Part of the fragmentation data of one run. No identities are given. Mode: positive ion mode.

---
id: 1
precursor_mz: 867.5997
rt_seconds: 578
mass_to_charge: [867.4728,867.5999]
height: [7,100]

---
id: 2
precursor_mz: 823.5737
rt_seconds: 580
mass_to_charge: [133.0878,823.5728]
height: [3,100]

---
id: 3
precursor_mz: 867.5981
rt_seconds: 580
mass_to_charge: [133.0835,867.5978]
height: [4,100]

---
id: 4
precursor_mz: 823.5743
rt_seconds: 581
mass_to_charge: [823.5738,823.7729]
height: [100,2]

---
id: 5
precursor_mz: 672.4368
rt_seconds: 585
mass_to_charge: [133.0892,144.0787,166.0906,177.1140,283.2624,333.1883,377.2155,672.4327]
height: [5,6,8,12,4,6,6,100]

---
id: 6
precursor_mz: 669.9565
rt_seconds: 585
mass_to_charge: [133.0877,144.0762,166.0891,177.1137,421.2471]
height: [100,63,62,90,34]

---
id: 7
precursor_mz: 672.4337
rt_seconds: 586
mass_to_charge: [133.0860,144.0765,175.0974,177.1101,283.2630,284.2665,672.4327]
height: [11,10,6,7,24,6,100]

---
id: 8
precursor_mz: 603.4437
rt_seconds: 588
mass_to_charge: [601.3953,603.4442]
height: [2,100]

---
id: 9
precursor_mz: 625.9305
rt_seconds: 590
mass_to_charge: [133.0881,144.0785,166.0887,177.1133,188.0987,210.1165,283.2637,284.2658,333.1836,377.2190]
height: [34,17,17,19,10,10,100,18,13,11]

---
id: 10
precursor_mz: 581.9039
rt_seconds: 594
mass_to_charge: [133.0840,144.0787,166.0916,177.1121,283.2626,284.2651,377.2173]
height: [100,48,36,95,98,37,42]

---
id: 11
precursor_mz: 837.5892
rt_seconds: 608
mass_to_charge: [837.5911]
height: [100]

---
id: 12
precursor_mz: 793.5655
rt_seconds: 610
mass_to_charge: [133.0853,793.5635]
height: [3,100]

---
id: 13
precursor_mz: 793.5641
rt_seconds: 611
mass_to_charge: [184.0733,793.5646]
height: [3,100]

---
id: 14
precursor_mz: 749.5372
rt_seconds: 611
mass_to_charge: [184.0756,749.5375]
height: [4,100]

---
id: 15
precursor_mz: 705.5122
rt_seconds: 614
mass_to_charge: [184.0727,309.2803,321.2434,705.5106]
height: [4,3,2,100]

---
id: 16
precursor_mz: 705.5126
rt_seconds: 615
mass_to_charge: [133.0870,184.0741,309.2762,705.5120]
height: [2,6,2,100]

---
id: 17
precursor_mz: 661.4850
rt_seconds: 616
mass_to_charge: [661.3569,661.4860]
height: [5,100]

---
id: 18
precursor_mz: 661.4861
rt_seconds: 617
mass_to_charge: [661.3569,661.4856]
height: [2,100]

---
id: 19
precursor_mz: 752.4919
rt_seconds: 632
mass_to_charge: [133.0867,144.0758,166.0919,177.1144,188.1019,333.1901,377.2105,752.4880]
height: [9,9,6,8,4,4,4,100]

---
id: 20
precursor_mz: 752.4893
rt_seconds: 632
mass_to_charge: [133.0861,144.0788,166.0869,177.1155,188.1021,221.1378,333.1893,377.2121,745.4226,752.4886]
height: [6,8,6,4,4,4,4,5,3,100]

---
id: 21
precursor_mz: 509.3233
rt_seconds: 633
mass_to_charge: [509.3248]
height: [100]

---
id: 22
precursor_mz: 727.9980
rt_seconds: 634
mass_to_charge: [124.0822,133.0864,144.0780,166.0922,177.1124,188.1015,210.1201,221.1400,333.1809,377.2124]
height: [30,100,70,46,78,45,46,33,27,40]

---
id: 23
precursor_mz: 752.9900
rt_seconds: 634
mass_to_charge: [133.0883,144.0735,377.2158,752.9907]
height: [6,5,7,100]

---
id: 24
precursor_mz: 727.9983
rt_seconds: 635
mass_to_charge: [133.0857,144.0775,166.0908,177.1137,178.1144,210.1205,254.1410,311.2920,341.3438,701.3964]
height: [97,44,100,75,45,28,31,42,28,32]

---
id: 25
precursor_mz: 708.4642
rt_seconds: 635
mass_to_charge: [133.0863,144.0761,166.0905,177.1139,184.0728,188.1047,309.2791,323.2587,377.2168,708.4623]
height: [3,4,3,4,2,2,4,3,5,100]

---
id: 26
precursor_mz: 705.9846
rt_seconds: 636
mass_to_charge: [133.0858,144.0761,166.0893,177.1127,184.0758,188.1040,210.1183,221.1393,421.2412,701.3937]
height: [100,52,65,65,37,30,31,44,34,24]

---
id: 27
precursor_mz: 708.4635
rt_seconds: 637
mass_to_charge: [133.0873,134.0924,144.0768,166.0908,221.1392,309.2781,311.2928,333.1880,706.6120,708.4629]
height: [6,3,7,5,2,5,3,3,2,100]

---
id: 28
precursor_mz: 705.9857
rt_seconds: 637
mass_to_charge: [133.0868,144.0778,166.0890,177.1139,184.0722,188.1017,210.1163,221.1415,333.1905,703.4937]
height: [74,39,39,69,28,18,25,35,21,100]

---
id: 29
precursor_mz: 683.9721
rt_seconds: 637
mass_to_charge: [133.0852,144.0770,166.0894,177.1132,188.1030,210.1172,221.1395,311.2923,377.2204,657.3657]
height: [100,85,36,83,33,34,31,28,31,27]

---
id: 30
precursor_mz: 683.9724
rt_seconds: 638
mass_to_charge: [133.0852,144.0778,166.0911,177.1147,210.1219,221.1405,232.1289,283.2655,311.2925,333.1874]
height: [82,61,88,100,30,47,27,30,28,34]

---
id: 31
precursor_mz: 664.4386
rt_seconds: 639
mass_to_charge: [133.0864,144.0756,166.0914,177.1119,221.1376,377.2177,421.2387,457.3041,657.3691,664.4367]
height: [6,6,5,3,2,2,2,2,2,100]

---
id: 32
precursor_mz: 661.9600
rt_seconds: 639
mass_to_charge: [133.0865,144.0775,166.0914,177.1130,210.1158,221.1378,377.2151,421.2397,657.3625,659.4678]
height: [88,54,48,60,20,32,28,26,24,100]

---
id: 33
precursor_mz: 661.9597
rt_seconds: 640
mass_to_charge: [133.0847,144.0796,166.0907,177.1128,188.1038,221.1369,333.1910,377.2177,657.3613,659.4697]
height: [66,25,26,61,34,27,20,25,17,100]

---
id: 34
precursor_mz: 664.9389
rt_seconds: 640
mass_to_charge: [133.0883,144.0754,166.0928,177.1129,188.1040,221.1404,333.1885,421.2371,664.9367]
height: [7,5,4,3,2,3,3,2,100]

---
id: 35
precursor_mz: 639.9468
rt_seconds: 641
mass_to_charge: [133.0856,144.0773,166.0896,175.1050,177.1119,210.1146,309.2794,311.2920,377.2124,421.2402]
height: [100,84,74,42,87,37,39,37,59,52]

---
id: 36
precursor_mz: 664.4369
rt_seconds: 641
mass_to_charge: [133.0842,144.0756,166.0885,177.1122,188.1013,333.1909,377.2122,657.3603,661.4664,664.4365]
height: [4,3,2,6,3,2,5,2,4,100]

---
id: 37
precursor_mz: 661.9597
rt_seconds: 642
mass_to_charge: [133.0859,144.0794,166.0887,177.1118,188.1041,221.1395,333.1925,377.2131,419.2150,659.4683]
height: [49,34,26,33,20,13,20,29,16,100]

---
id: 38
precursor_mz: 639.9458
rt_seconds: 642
mass_to_charge: [133.0867,144.0773,166.0884,177.1131,188.1027,221.1375,333.1872,334.1959,377.2144,419.2221]
height: [100,72,83,86,55,70,41,36,75,40]

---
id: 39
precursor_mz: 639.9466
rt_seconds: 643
mass_to_charge: [133.0865,144.0767,166.0906,177.1120,188.1031,221.1402,253.2191,377.2154,421.2418,613.3455]
height: [72,86,42,100,54,36,38,44,37,41]

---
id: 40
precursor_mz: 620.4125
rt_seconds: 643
mass_to_charge: [133.0860,144.0787,166.0893,177.1136,188.1024,221.1408,333.1909,377.2207,613.3388,620.4102]
height: [3,5,5,6,2,3,2,4,2,100]

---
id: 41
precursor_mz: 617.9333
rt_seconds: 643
mass_to_charge: [133.0874,144.0775,166.0893,177.1124,188.1017,309.1902,333.1895,377.2154,421.2371,615.4453]
height: [25,47,22,26,32,14,22,17,12,100]

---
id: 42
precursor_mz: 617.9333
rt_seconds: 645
mass_to_charge: [133.0864,144.0774,166.0896,177.1125,188.1014,221.1377,232.1243,333.1857,613.3511,615.4462]
height: [84,83,37,100,27,46,27,40,27,72]

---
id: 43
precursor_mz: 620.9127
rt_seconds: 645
mass_to_charge: [133.0846,144.0782,166.0896,177.1108,188.1045,377.2126,421.2486,613.3396,620.9117]
height: [6,6,3,4,4,4,3,2,100]

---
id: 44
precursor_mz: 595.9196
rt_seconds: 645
mass_to_charge: [133.0876,144.0784,166.0900,177.1116,188.1065,333.1932,377.2103,421.2416]
height: [67,100,68,91,49,32,49,34]

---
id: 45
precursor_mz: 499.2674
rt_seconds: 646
mass_to_charge: [142.9389,144.9315,311.2932,419.3088,499.2670]
height: [11,3,3,4,100]

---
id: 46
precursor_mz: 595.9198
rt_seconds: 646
mass_to_charge: [133.0863,144.0762,166.0885,177.1111,188.1013,221.1418,269.2458,333.1901,377.2130,421.2415]
height: [100,87,66,96,44,33,26,49,42,30]

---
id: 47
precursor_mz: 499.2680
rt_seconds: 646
mass_to_charge: [142.9403,499.2669]
height: [12,100]

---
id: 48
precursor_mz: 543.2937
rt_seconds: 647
mass_to_charge: [142.9394,173.1568,423.3481,543.2932]
height: [8,6,7,100]

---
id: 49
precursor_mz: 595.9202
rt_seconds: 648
mass_to_charge: [133.0860,144.0779,166.0922,177.1120,221.1368,255.2338,265.1639,333.1841,377.2159,513.3748]
height: [100,57,63,78,47,44,42,39,55,41]

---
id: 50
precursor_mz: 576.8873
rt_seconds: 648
mass_to_charge: [133.0848,166.0923,177.1120,221.1394,441.3524,569.3159,576.8859]
height: [9,3,4,3,4,3,100]

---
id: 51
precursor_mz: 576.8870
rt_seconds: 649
mass_to_charge: [166.0915,177.1142,333.1845,421.2384,441.3504,569.3173,576.8864]
height: [5,5,6,4,4,7,100]

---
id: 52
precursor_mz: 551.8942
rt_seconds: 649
mass_to_charge: [133.0868,144.0798,166.0927,177.1131,421.2396,525.2778]
height: [100,49,49,62,33,31]

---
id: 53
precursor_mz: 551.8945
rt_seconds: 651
mass_to_charge: [133.0872,134.0885,144.0775,166.0914,177.1126,188.1016,375.2043,377.2178,421.2448,525.2903]
height: [99,31,69,32,100,35,32,45,45,36]

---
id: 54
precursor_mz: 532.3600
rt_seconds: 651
mass_to_charge: [133.0869,144.0765,177.1124,421.2393,525.2881,532.3582]
height: [9,15,11,5,6,100]

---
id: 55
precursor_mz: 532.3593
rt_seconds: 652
mass_to_charge: [133.0856,144.0765,166.0911,177.1103,333.1882,375.1994,385.2679,469.3376,525.2880,532.3577]
height: [4,5,4,3,3,3,3,2,3,100]

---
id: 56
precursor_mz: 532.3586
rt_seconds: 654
mass_to_charge: [133.0856,166.0897,177.1114,395.2201,525.2858,532.3572]
height: [6,4,11,5,7,100]

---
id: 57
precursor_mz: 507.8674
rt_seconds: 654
mass_to_charge: [133.0850,144.0769,166.0900,177.1147,221.1388,333.1922,437.2343,481.2587]
height: [100,48,81,76,40,53,39,44]

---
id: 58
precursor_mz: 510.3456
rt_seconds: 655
mass_to_charge: [133.0870,144.0782,166.0904,177.1107,377.2203,481.2629,510.3446]
height: [12,6,6,13,7,7,100]

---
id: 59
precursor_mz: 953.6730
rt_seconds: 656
mass_to_charge: [133.0871,953.6735]
height: [4,100]

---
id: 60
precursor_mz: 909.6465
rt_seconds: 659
mass_to_charge: [517.2419,909.6473]
height: [3,100]

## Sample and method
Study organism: Homo sapiens
Acquired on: maXis
Run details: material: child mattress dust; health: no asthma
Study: Mattress Dust
Keywords: asthma
